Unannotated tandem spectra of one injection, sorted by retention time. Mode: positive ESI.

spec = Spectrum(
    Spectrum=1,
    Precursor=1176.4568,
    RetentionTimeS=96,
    mz=[512.212,533.259,586.192,587.220,588.222,589.088,589.231,590.241],
    i=[37,55,37,759,877,37,999,789]
)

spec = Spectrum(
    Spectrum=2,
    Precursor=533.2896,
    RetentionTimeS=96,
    mz=[503.226],
    i=[999]
)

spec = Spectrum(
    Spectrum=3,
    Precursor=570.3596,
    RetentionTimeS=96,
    mz=[89.060,133.087,177.109,371.223,533.252],
    i=[66,83,49,122,999]
)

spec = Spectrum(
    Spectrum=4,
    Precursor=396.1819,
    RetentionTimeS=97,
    mz=[101.063,115.082,121.085,126.068,133.087,136.060,161.096,170.096,174.061,178.135,207.114,216.086,240.085,246.094,250.094,280.101,300.112,316.067],
    i=[160,80,80,80,80,80,120,80,999,80,80,368,80,80,80,80,260,80]
)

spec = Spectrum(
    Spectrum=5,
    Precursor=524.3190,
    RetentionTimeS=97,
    mz=[100.039,110.099,136.065,153.022,161.091,163.010,173.131,174.055,198.147,199.104,201.131,227.170,251.057,298.097,462.318,480.344,506.310,524.314],
    i=[10,10,38,10,19,10,10,19,10,10,10,19,10,99,86,19,29,999]
)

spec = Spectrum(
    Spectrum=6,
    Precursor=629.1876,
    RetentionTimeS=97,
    mz=[136.059,157.043,168.954,220.103,221.113,222.147,249.124,284.025,298.102,314.909,328.157,336.050,364.042,381.072,506.304,524.314,569.240,584.162],
    i=[47,47,47,47,47,47,47,47,47,47,47,47,95,999,95,542,95,95]
)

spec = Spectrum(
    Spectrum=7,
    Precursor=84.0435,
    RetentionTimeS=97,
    mz=[41.043,42.038,43.057,56.053,68.056,84.046],
    i=[535,999,174,238,47,118]
)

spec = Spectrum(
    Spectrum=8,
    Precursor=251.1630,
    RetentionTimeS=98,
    mz=[41.041,57.035,59.053,67.020,69.075,95.059,97.070,107.053,119.035,120.042,121.107,136.062,137.069,161.078,166.071,190.037,196.962,223.979],
    i=[48,72,455,48,48,48,48,48,48,48,48,999,665,48,48,48,48,96]
)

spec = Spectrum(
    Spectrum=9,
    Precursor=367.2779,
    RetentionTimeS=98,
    mz=[41.043,71.090,81.072,85.011,91.055,93.071,95.087,99.082,101.063,102.062,120.079,126.027,135.116,179.146,195.067,303.266,331.273,349.256],
    i=[333,333,666,333,333,666,666,666,666,333,666,666,666,666,666,666,999,999]
)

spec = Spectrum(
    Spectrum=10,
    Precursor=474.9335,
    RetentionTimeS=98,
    mz=[86.100,157.039,181.103,191.106,201.125,203.105,205.101,228.137,229.117,240.082,249.153,260.172,287.067,370.062,383.141,384.369,394.973,474.930],
    i=[46,46,46,46,46,46,46,46,46,46,46,46,46,46,46,93,999,139]
)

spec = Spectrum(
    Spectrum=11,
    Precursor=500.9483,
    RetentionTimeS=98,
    mz=[86.100,87.062,157.105,185.129,186.094,200.138,201.116,203.145,228.141,254.148,264.101,271.168,299.171,394.976,412.253,420.984,475.316,500.943],
    i=[141,71,35,71,35,35,35,35,71,35,35,35,301,141,71,999,192,141]
)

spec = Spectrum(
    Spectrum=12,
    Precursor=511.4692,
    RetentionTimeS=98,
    mz=[71.090,101.070,161.093,177.066,243.094,272.073,297.147,299.142,300.156,303.053,319.155,339.327,340.205,350.136,354.211,420.995,493.183,501.273],
    i=[999,999,500,500,500,500,500,500,428,428,428,428,428,428,428,999,500,500]
)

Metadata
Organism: Haliotis discus hannai
Mass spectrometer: ABI Sciex 5600 TripleTOF
Study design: Juvenile Pacific abalone were acclimated at 10 °C or 30 °C for 62 days, then exposed to acute 31 °C heat stress. Hepatopancreas metabolomes were compared before and after heat exposure to study metabolic adaptation to heat.
Sample: method: positive ion mode, HILIC; treatment: 31 °C acute heat for 3 hours; material: hepatopancreas; acclimation: 30 °C for 62 days; heat exposure: group H exposure to 31°C for 3hours
Data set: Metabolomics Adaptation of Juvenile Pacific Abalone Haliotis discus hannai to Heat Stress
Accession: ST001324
